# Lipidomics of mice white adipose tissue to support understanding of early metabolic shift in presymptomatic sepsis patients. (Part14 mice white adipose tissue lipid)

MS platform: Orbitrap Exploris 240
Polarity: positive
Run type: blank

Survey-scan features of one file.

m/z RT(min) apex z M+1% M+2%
666.688 14.06 5.1e5 1 41 -
701.409 14.09 4.6e5 - - -
686.440 14.13 5.4e5 - - -
702.413 14.15 2.4e5 1 36 -
832.240 14.16 1.5e6 1 80 72
1294.364 14.21 2.6e6 1 115 -
1351.427 14.21 4.9e5 1 103 86
1350.427 14.21 3.2e5 - - -
619.527 14.24 3.1e5 1 42 -
647.458 14.29 3.6e5 - - -
1114.355 14.30 5.8e5 1 111 101
610.661 14.33 5.9e5 1 53 -
537.572 14.33 5.5e5 1 40 -
774.358 14.34 6.5e5 1 39 16
772.274 14.37 2.4e5 - - -
656.583 14.39 3.2e5 1 43 -
1368.383 14.45 1.6e6 1 133 -
1425.447 14.45 3.3e5 1 111 101
906.260 14.55 1.6e6 1 89 77
962.322 14.55 2.4e5 1 90 76
1188.374 14.59 4.0e5 - - -
1189.374 14.60 4.9e5 1 96 68
1442.402 14.67 9.4e5 1 142 -
647.559 14.76 2.6e5 1 49 -
638.692 14.83 1.2e6 1 44 12
565.603 14.84 9.4e5 1 47 10
802.389 14.84 4.9e5 1 45 -
1262.393 14.85 2.9e5 1 121 -
980.278 14.87 2.0e6 1 90 83
684.614 14.88 3.9e5 1 48 -
1037.342 14.88 3.5e5 1 79 57
1036.341 14.88 3.1e5 - - -
744.654 14.92 2.1e6 1 46 15
753.545 14.92 4.0e5 1 57 33
772.685 14.93 1.8e7 1 55 16
699.596 14.93 1.5e7 1 47 13
721.577 14.93 1.0e7 1 49 14
758.671 14.93 2.9e6 1 48 17
800.716 14.93 7.0e5 1 50 21
786.701 14.93 4.8e5 1 65 -
738.550 14.94 1.2e6 1 47 20
202.078 14.94 1.1e6 1 14 -
732.617 14.94 1.1e6 1 47 16
757.648 14.94 8.7e5 - - -
788.678 14.94 6.3e5 1 57 -
1420.167 14.94 2.4e5 1 78 -
203.086 14.94 2.3e5 - - -
1055.298 15.16 1.9e6 1 94 61
1054.297 15.16 1.7e6 - - -
1110.360 15.16 3.8e5 1 98 94
1096.324 15.16 2.7e5 1 102 77
906.849 15.26 2.8e5 1 64 -
712.645 15.31 3.2e5 1 43 -
1128.316 15.41 1.4e6 1 109 110
1184.378 15.41 3.8e5 1 98 97
1169.343 15.41 2.4e5 1 102 -
1171.342 15.42 3.0e5 1 66 55
1203.335 15.64 1.5e6 1 99 77
1202.334 15.64 1.1e6 - - -
1259.398 15.64 4.4e5 1 101 75
1244.362 15.64 3.4e5 1 104 71
1258.398 15.64 3.1e5 - - -
1243.361 15.64 2.7e5 - - -
740.676 15.71 2.8e5 1 58 17
1277.354 15.84 1.4e6 1 106 81
1276.354 15.84 1.1e6 - - -
1333.416 15.84 4.3e5 1 115 91
1332.415 15.84 3.2e5 - - -
1318.380 15.85 3.4e5 1 106 92
700.628 15.89 6.6e6 1 50 14
705.583 15.89 6.4e6 1 48 14
742.676 15.89 2.1e6 1 52 14
721.553 15.89 1.7e6 1 43 17
728.659 15.89 1.5e6 1 49 14
683.601 15.89 9.6e5 1 54 17
756.690 15.90 6.2e6 1 53 16
741.653 15.90 4.7e5 - - -
898.771 15.99 4.8e5 1 71 21
903.726 15.99 3.2e5 1 56 -
954.834 15.99 2.5e5 1 65 21
1406.436 16.03 2.6e5 1 130 -
1351.373 16.04 1.3e6 1 98 80
1350.372 16.04 9.2e5 - - -
1392.399 16.04 2.9e5 1 113 105
768.708 16.05 4.9e5 1 50 -
824.771 16.05 2.6e5 1 54 -
872.771 16.16 2.6e5 1 65 -
898.785 16.17 2.7e5 1 70 -
782.723 16.20 4.3e5 1 49 23
1466.418 16.20 2.4e5 1 104 107
1424.392 16.21 7.2e5 1 132 -
926.802 16.29 2.5e5 1 59 -
778.915 16.33 2.4e5 - - -
870.830 16.34 8.1e5 - - -
723.534 16.34 3.2e5 2 52 -
704.212 16.34 3.0e5 - - -
484.384 16.34 2.8e5 - - -
829.798 16.35 4.5e7 1 54 16
885.861 16.35 2.3e7 1 60 19
834.754 16.35 1.8e7 1 55 17
871.846 16.35 8.5e6 1 55 18
850.728 16.35 7.2e6 1 61 23
857.830 16.35 4.9e6 1 57 19
828.792 16.35 2.7e6 - - -
202.078 16.35 1.9e6 1 10 -
884.855 16.35 1.5e6 - - -
833.748 16.35 1.3e6 - - -
856.819 16.35 6.7e5 - - -
855.814 16.35 6.4e5 - - -
849.722 16.35 5.9e5 - - -
899.877 16.35 5.3e5 1 68 -
913.894 16.35 4.3e5 1 90 -
203.086 16.35 3.9e5 - - -
739.886 16.35 2.3e5 - - -
710.393 16.35 2.3e5 - - -
796.739 16.37 1.0e6 1 58 23
852.801 16.37 5.8e5 1 73 34
902.739 16.37 2.8e5 - - -
838.787 16.37 2.8e5 1 61 -
801.694 16.38 4.8e5 1 58 -
1498.412 16.38 2.6e5 1 95 -
822.754 16.39 2.9e5 1 60 -
874.786 16.42 5.7e5 1 68 28
879.741 16.42 3.2e5 1 62 18
930.848 16.42 2.9e5 1 73 23
848.770 16.43 4.0e5 1 61 30
900.802 16.43 3.8e5 1 67 -
810.755 16.52 5.7e5 1 60 18
815.710 16.52 3.3e5 1 59 18
866.818 16.53 3.2e5 1 62 -
824.770 16.67 1.4e6 1 60 18
880.833 16.67 9.1e5 1 61 21
829.726 16.67 8.0e5 1 52 19
850.786 16.67 7.2e5 1 60 -
845.700 16.67 4.1e5 1 49 23
906.848 16.67 3.9e5 1 71 -
855.741 16.67 3.9e5 1 62 -
932.864 16.67 3.4e5 1 67 32
866.818 16.67 3.2e5 1 67 -
876.801 16.68 6.9e5 1 61 -
902.817 16.68 5.3e5 1 65 -
881.757 16.68 3.6e5 1 64 20
907.773 16.68 3.2e5 1 61 16
958.879 16.68 2.6e5 1 72 39
838.786 16.83 5.5e5 1 58 25
894.849 16.83 4.5e5 1 76 25
288.922 16.84 4.9e5 - - -
700.596 16.84 4.0e5 1 31 -
1333.322 16.85 1.4e7 1 95 47
369.352 16.85 1.0e7 1 31 4
1338.277 16.85 5.1e6 1 96 47
675.678 16.85 4.7e6 1 52 11
1332.317 16.85 1.8e6 - - -
680.633 16.85 1.1e6 1 49 14
1354.252 16.85 8.7e5 1 82 48
1026.996 16.85 8.2e5 1 83 29
1316.295 16.85 7.4e5 1 121 53
696.607 16.85 3.7e5 1 48 -
674.672 16.85 3.4e5 - - -
703.709 16.85 2.5e5 1 66 -
1337.264 16.86 4.4e5 - - -
548.504 16.86 3.3e5 1 44 -
774.691 16.86 2.6e5 - - -
852.802 16.95 8.4e5 1 60 17
908.864 16.95 5.9e5 1 57 19
857.757 16.95 4.4e5 1 56 20
878.817 16.95 3.4e5 1 61 -
880.833 17.20 6.6e5 1 59 21
936.895 17.20 3.8e5 1 64 23
885.789 17.20 3.2e5 1 72 -
908.864 17.43 3.8e5 1 62 23
964.927 17.43 2.6e5 1 76 -
371.241 19.02 4.1e5 - - -
243.942 20.34 2.3e5 - - -
721.579 20.59 4.3e5 - - -
228.105 20.61 7.9e5 1 10 -
216.923 20.90 3.3e5 - - -
388.394 20.99 3.1e6 1 30 -
360.363 20.99 1.6e6 1 30 4
304.300 20.99 3.6e5 1 24 -
295.957 21.00 6.5e5 1 8 -
488.301 21.00 2.9e5 - - -
226.951 21.02 1.4e6 1 4 -
497.480 21.02 7.1e5 2 71 -
430.914 21.02 6.3e5 - - -
272.944 21.02 5.4e5 1 17 16
331.989 21.02 4.6e5 3 61 -
362.926 21.02 4.2e5 - - -
498.901 21.02 3.9e5 - - -
566.889 21.02 3.5e5 - - -
408.919 21.02 3.4e5 1 20 12
634.876 21.02 2.8e5 - - -
242.925 21.02 2.7e5 - - -
702.864 21.02 2.4e5 - - -
288.922 21.04 8.7e5 - - -
217.105 21.04 3.3e5 - - -
424.897 21.04 3.1e5 - - -
492.884 21.05 2.4e5 - - -
220.935 21.05 2.3e5 - - -
488.301 21.08 6.0e5 - - -
